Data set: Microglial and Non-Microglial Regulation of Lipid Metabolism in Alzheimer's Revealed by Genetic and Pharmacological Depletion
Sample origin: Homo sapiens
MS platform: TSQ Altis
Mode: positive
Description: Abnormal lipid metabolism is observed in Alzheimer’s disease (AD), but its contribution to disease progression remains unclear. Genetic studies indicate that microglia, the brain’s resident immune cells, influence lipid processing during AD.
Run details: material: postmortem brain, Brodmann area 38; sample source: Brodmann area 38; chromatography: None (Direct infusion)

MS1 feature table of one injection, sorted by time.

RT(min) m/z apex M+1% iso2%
5.69 897.4 2.0e5 - -
5.70 688.8 2.4e5 - -
5.70 966.2 2.2e5 - -
5.70 938.8 2.2e5 - -
5.70 937.1 2.1e5 - -
5.70 604.4 2.1e5 - -
5.70 612.7 1.9e5 - -
5.72 949.6 2.2e5 - -
5.72 686.2 2.1e5 - -
5.72 893.4 2.1e5 - -
5.73 602.6 2.1e5 - -
5.73 976.6 2.1e5 - -
5.73 951.4 1.8e5 - -
5.73 932.7 1.7e5 - -
5.74 716.6 2.3e5 - -
5.74 702.1 2.1e5 - -
5.74 890.1 2.1e5 - -
5.74 690.5 2.1e5 - -
5.76 925.9 2.3e5 - -
5.76 937.6 2.3e5 - -
5.76 856.5 2.2e5 - -
5.77 862.3 2.3e5 - -
5.77 960.3 2.1e5 - -
5.77 916.5 2.0e5 - -
5.78 625.7 2.3e5 - -
5.78 988.7 2.2e5 - -
5.78 893.7 2.2e5 - -
5.78 969.3 2.1e5 - -
5.78 611.1 2.0e5 - -
5.78 975.9 2.0e5 - -
5.78 984.0 1.8e5 - -
5.80 614.1 2.3e5 - -
5.80 908.3 2.1e5 - -
5.80 923.2 2.0e5 - -
5.80 925.5 1.9e5 - -
5.80 993.1 1.8e5 - -
5.81 613.2 2.2e5 - -
5.81 678.3 2.2e5 - -
5.81 608.8 2.1e5 - -
5.82 847.1 2.3e5 - -
5.82 887.9 2.3e5 - -
5.82 619.9 2.2e5 - -
5.82 955.5 2.0e5 - -
5.84 622.6 2.3e5 - -
5.84 617.0 2.3e5 - -
5.85 987.9 2.2e5 - -
5.85 964.7 2.2e5 - -
5.85 972.2 2.1e5 - -
5.85 885.8 2.1e5 - -
5.85 606.8 2.0e5 - -
5.85 602.7 2.0e5 - -
5.85 837.3 1.8e5 - -
5.86 951.1 2.3e5 - -
5.86 698.1 2.1e5 - -
5.86 825.9 2.1e5 - -
5.86 939.5 1.8e5 - -
5.86 954.2 1.8e5 - -
5.88 864.3 2.1e5 - -
5.88 986.1 2.0e5 - -
5.88 966.3 1.8e5 - -
5.89 638.3 2.4e5 - -
5.89 650.7 2.3e5 - -
5.89 610.7 2.3e5 - -
5.89 925.0 2.1e5 - -
5.89 644.2 2.1e5 - -
5.89 701.4 2.0e5 - -
5.89 893.4 1.8e5 - -
5.91 684.8 2.2e5 - -
5.91 968.6 2.2e5 - -
5.91 907.0 2.1e5 - -
5.92 996.4 2.3e5 - -
5.92 857.4 2.3e5 - -
5.92 990.5 2.1e5 - -
5.92 865.1 1.9e5 - -
5.92 989.1 1.9e5 - -
5.93 999.3 2.1e5 - -
5.93 924.3 2.1e5 - -
5.93 974.9 2.0e5 - -
5.93 968.9 2.0e5 - -
5.95 859.4 2.3e5 - -
5.95 970.5 2.3e5 - -
5.95 994.4 2.1e5 - -
5.95 825.2 2.1e5 - -
5.95 936.2 1.8e5 - -
5.96 954.1 2.3e5 - -
5.96 986.3 2.2e5 - -
5.96 991.4 2.1e5 - -
5.96 896.3 2.1e5 - -
5.96 618.5 1.9e5 - -
5.97 959.5 2.3e5 - -
5.97 866.4 2.3e5 - -
5.97 685.3 2.3e5 - -
5.97 604.8 2.2e5 - -
5.97 898.1 2.2e5 - -
5.97 994.7 2.1e5 93 -
5.97 895.3 2.1e5 - -
5.97 864.0 1.9e5 - -
5.97 625.8 1.7e5 - -
5.99 974.4 2.1e5 - -
5.99 608.1 2.0e5 - -
6.00 957.8 2.3e5 - -
6.00 969.6 2.3e5 - -
6.00 658.5 2.0e5 - -
6.00 940.3 2.0e5 - -
6.00 984.4 2.0e5 - -
6.00 950.8 1.9e5 - -
6.01 828.5 2.4e5 - -
6.01 992.6 2.3e5 - -
6.01 868.2 2.2e5 - -
6.01 970.9 2.2e5 - -
6.01 936.7 2.2e5 - -
6.01 941.2 2.2e5 - -
6.01 875.3 1.7e5 - -
6.01 926.1 1.4e5 - -
6.03 914.3 2.3e5 - -
6.03 972.3 2.3e5 - -
6.03 889.6 2.2e5 - -
6.03 649.1 2.2e5 - -
6.03 717.4 2.1e5 - -
6.03 924.0 2.1e5 - -
6.03 995.1 2.0e5 - -
6.03 977.7 1.9e5 - -
6.03 982.6 1.9e5 - -
6.04 644.6 2.4e5 - -
6.04 892.7 2.2e5 - -
6.05 639.6 2.3e5 - -
6.05 688.2 2.1e5 - -
6.05 642.1 2.0e5 - -
6.05 951.5 1.9e5 - -
6.05 919.4 1.8e5 - -
6.07 626.3 2.3e5 - -
6.07 924.5 2.1e5 - -
6.07 952.2 1.9e5 - -
6.07 923.3 1.8e5 - -
6.08 960.9 2.2e5 - -
6.08 989.5 2.0e5 - -
6.08 983.6 1.7e5 - -
6.09 999.4 2.3e5 - -
6.09 991.5 2.2e5 - -
6.09 625.9 2.1e5 - -
6.11 911.4 2.2e5 - -
6.11 978.3 2.1e5 - -
6.11 986.6 1.9e5 - -
6.11 657.2 1.9e5 - -
6.12 900.6 2.4e5 - -
6.12 918.5 2.4e5 - -
6.12 611.2 2.3e5 - -
6.12 909.0 2.3e5 - -
6.12 939.1 2.1e5 - -
6.12 881.5 2.0e5 - -
6.12 895.1 2.0e5 - -
6.12 977.2 1.9e5 - -
6.12 610.4 1.9e5 - -
6.12 990.9 1.7e5 - -
6.13 949.9 2.4e5 - -
6.13 653.1 2.4e5 - -
6.13 902.5 2.3e5 - -
6.13 675.9 2.2e5 - -
6.13 611.6 2.2e5 - -
6.13 873.6 2.2e5 - -
6.13 923.7 1.9e5 - -
6.15 989.6 2.2e5 - -
6.15 687.7 2.0e5 - -
6.15 976.3 1.9e5 - -
6.15 671.0 1.9e5 - -
6.15 974.6 1.8e5 - -
6.15 917.3 1.8e5 - -
6.16 684.8 2.3e5 - -
6.16 621.7 2.2e5 - -
6.16 968.0 2.2e5 - -
6.16 612.6 2.1e5 - -
6.16 856.0 2.1e5 - -
6.16 994.7 1.7e5 - -
6.17 966.1 2.4e5 - -
6.17 871.3 2.2e5 - -
6.17 875.6 2.2e5 - -
6.17 981.0 1.8e5 - -
6.19 858.4 2.4e5 - -
6.19 700.9 2.4e5 - -
6.19 614.8 2.4e5 - -
6.19 969.9 2.4e5 77 -
6.19 886.7 2.3e5 - -
6.19 608.0 2.1e5 - -
6.19 973.3 2.0e5 - -
6.19 668.7 2.0e5 - -
6.19 867.8 1.9e5 - -
6.19 962.1 1.9e5 - -
6.19 925.3 1.8e5 - -
6.19 910.2 1.7e5 - -
6.20 719.8 2.2e5 - -
6.20 613.9 2.2e5 - -
6.20 949.2 2.2e5 70 -
6.20 904.3 2.1e5 - -
6.20 860.2 1.8e5 - -
6.20 824.0 1.5e5 - -
6.20 987.6 1.3e5 - -
6.21 627.4 2.4e5 - -
6.21 603.2 2.3e5 - -
6.21 953.7 2.3e5 89 -
6.21 951.2 2.2e5 - -
6.21 884.5 2.2e5 - -
6.21 874.8 2.1e5 - -
6.21 726.9 2.0e5 - -
6.21 628.2 2.0e5 - -
6.21 650.2 2.0e5 - -
6.21 983.3 2.0e5 - -
6.21 876.5 1.9e5 - -
6.21 687.3 1.9e5 - -
6.21 672.4 1.9e5 - -
6.21 887.2 1.6e5 - -
6.21 956.2 1.5e5 89 -
6.21 912.3 1.5e5 - -
6.21 624.1 1.2e5 - -
6.23 921.8 2.4e5 - -
6.23 617.5 2.3e5 - -
6.23 604.9 2.3e5 - -
6.23 883.2 2.2e5 - -
6.23 880.8 2.1e5 - -
6.23 640.6 2.1e5 - -
6.23 941.2 2.1e5 - -
6.23 942.6 2.1e5 77 -
6.23 856.5 2.1e5 - -
6.23 643.3 2.1e5 - -
6.23 959.1 2.0e5 - -
6.23 872.3 2.0e5 - -
6.23 964.3 2.0e5 - -
6.23 910.8 2.0e5 - -
6.23 998.6 2.0e5 - -
6.23 996.4 1.9e5 - -
6.23 976.7 1.9e5 - -
6.23 936.3 1.8e5 - -
6.23 907.0 1.7e5 - -
6.23 646.3 1.5e5 - -
6.23 958.5 1.4e5 - -
6.24 677.7 2.3e5 - -
6.24 701.4 2.3e5 - -
6.24 616.0 2.2e5 - -
6.24 654.2 2.2e5 - -
6.24 620.5 2.2e5 - -
6.24 885.4 2.1e5 - -
6.24 627.7 1.9e5 - -
6.24 672.0 1.8e5 - -
6.25 648.2 1.3e5 - -
6.28 911.4 2.5e4 - -
6.28 932.5 1.9e4 - -
6.29 835.5 6.3e4 - -
6.29 914.2 3.3e4 - -
6.29 979.6 2.2e4 - -
6.29 922.1 2.2e4 - -
6.32 859.6 3.7e4 - -
6.32 908.1 2.8e4 - -
6.33 614.5 5.3e4 - -
6.35 800.3 5.7e4 - -
6.35 978.2 2.6e4 - -
6.35 980.0 2.2e4 - -
6.35 958.7 2.1e4 - -
6.35 999.1 1.8e4 - -
6.36 669.9 6.3e4 - -
6.36 805.4 4.5e4 - -
6.36 870.7 4.1e4 - -
6.36 883.9 3.8e4 - -
6.36 957.1 2.3e4 - -
6.36 989.8 2.1e4 - -
6.37 611.4 4.4e4 - -
6.37 711.1 4.1e4 - -
6.37 604.1 4.0e4 - -
6.37 869.3 3.5e4 77 -
6.37 906.5 3.1e4 - -
6.37 936.7 2.9e4 56 -
6.37 950.4 2.6e4 - -
6.37 990.7 2.4e4 91 -
6.37 966.7 2.2e4 - -
6.39 787.6 1.7e5 - -
6.39 714.5 4.7e4 - -
6.39 623.8 3.6e4 - -
6.39 662.1 3.1e4 - -
6.39 937.5 2.8e4 - -
6.39 895.9 2.5e4 - -
6.39 976.0 1.6e4 - -
6.40 702.6 6.1e4 - -
6.40 693.7 5.9e4 - -
6.40 845.4 3.4e4 - -
6.40 966.0 2.6e4 - -
6.41 694.7 8.7e4 - -
6.41 646.9 6.2e4 - -
6.41 871.5 4.4e4 68 -
6.41 896.6 3.0e4 - -
6.41 730.9 3.0e4 - -
6.41 904.1 2.9e4 - -
6.41 851.4 2.9e4 - -
6.41 887.0 2.5e4 - -
6.41 949.5 2.2e4 - -
6.43 686.3 5.2e4 - -
6.43 646.0 4.6e4 - -
6.43 715.6 4.6e4 - -
6.43 698.6 4.3e4 - -
6.43 690.8 4.0e4 - -
6.43 908.2 2.7e4 - -
6.43 919.0 2.3e4 - -
6.43 982.8 2.0e4 - -
6.43 999.6 2.0e4 - -
6.44 613.5 3.9e4 - -
6.44 857.7 3.8e4 - -
6.44 893.5 3.2e4 - -
6.44 962.3 2.0e4 - -
6.44 973.3 2.0e4 - -
6.44 980.5 1.7e4 - -
6.45 693.5 5.3e4 - -
6.45 600.4 4.9e4 - -
6.45 827.8 4.2e4 - -
6.45 847.3 4.1e4 - -
6.45 654.3 4.0e4 - -
6.45 709.7 3.9e4 - -
6.45 607.4 3.9e4 - -
6.45 928.7 3.0e4 - -
6.45 673.7 2.7e4 - -
6.47 797.9 5.7e4 - -
6.47 773.6 5.3e4 - -
6.47 772.2 5.0e4 - -
6.47 617.4 5.0e4 - -
6.47 665.6 3.2e4 - -
6.47 885.9 2.8e4 - -
6.48 626.9 4.7e4 - -
6.48 679.0 4.3e4 - -
6.48 945.2 3.6e4 - -
6.48 933.8 3.4e4 - -
6.48 629.9 3.3e4 - -
6.48 944.6 2.6e4 - -
6.48 872.3 2.1e4 - -
6.48 985.6 1.7e4 - -
6.48 907.2 1.2e4 - -
6.49 715.2 4.8e4 - -
6.49 660.7 3.6e4 - -
6.49 888.8 3.4e4 - -
6.49 863.5 2.6e4 - -
6.51 802.8 7.4e4 - -
6.51 657.8 7.1e4 - -
6.51 632.1 5.7e4 - -
6.51 838.0 4.2e4 - -
6.51 668.6 4.2e4 - -
6.51 649.1 4.1e4 - -
6.51 634.9 3.5e4 - -
6.51 856.2 3.5e4 - -
6.51 877.8 3.5e4 - -
6.51 917.2 1.8e4 - -
6.52 731.5 8.8e4 - -
6.52 651.7 5.1e4 - -
6.52 873.9 3.9e4 - -
6.52 941.7 3.3e4 - -
6.52 885.0 2.9e4 - -
6.52 957.6 2.2e4 - -
6.53 703.6 5.3e4 - -
6.53 630.5 5.2e4 - -
6.53 673.3 5.0e4 - -
6.53 697.1 3.6e4 - -
6.53 827.0 3.6e4 - -
6.53 897.4 3.5e4 - -
6.53 865.1 3.4e4 - -
6.53 678.0 2.9e4 - -
6.53 954.7 2.6e4 - -
6.53 861.2 2.5e4 - -
6.53 983.9 2.2e4 - -
6.53 843.9 2.1e4 - -
6.53 989.1 1.6e4 - -
6.55 755.8 4.8e4 - -
6.55 656.0 4.5e4 - -
6.55 891.6 4.3e4 - -
6.55 743.9 3.9e4 - -
6.55 867.9 3.8e4 - -
6.55 929.3 3.3e4 - -
6.55 611.7 3.2e4 - -
6.55 875.3 2.6e4 - -
6.55 939.9 2.5e4 - -
6.55 994.2 2.4e4 - -
6.55 911.6 2.2e4 - -
6.55 939.1 2.1e4 - -
6.55 967.1 1.9e4 - -
6.55 912.2 1.2e4 - -
6.56 694.5 1.2e5 - -
6.56 699.3 6.3e4 - -
6.56 683.7 5.6e4 - -
6.56 653.7 5.1e4 - -
6.56 661.2 4.8e4 - -
6.56 685.5 4.8e4 - -
6.56 628.2 4.5e4 - -
6.56 633.0 4.3e4 - -
6.56 859.7 3.8e4 - -
6.56 666.2 3.4e4 - -
6.56 854.3 3.4e4 - -
6.56 921.5 3.0e4 - -
6.56 855.9 2.5e4 - -
6.56 903.6 2.3e4 - -
6.56 960.1 2.2e4 - -
6.57 616.3 5.9e4 - -
6.57 755.6 4.7e4 - -
6.57 883.6 4.6e4 - -
6.57 657.3 4.0e4 - -
6.57 914.1 3.7e4 - -
6.57 627.8 3.1e4 - -
6.57 950.6 2.9e4 - -
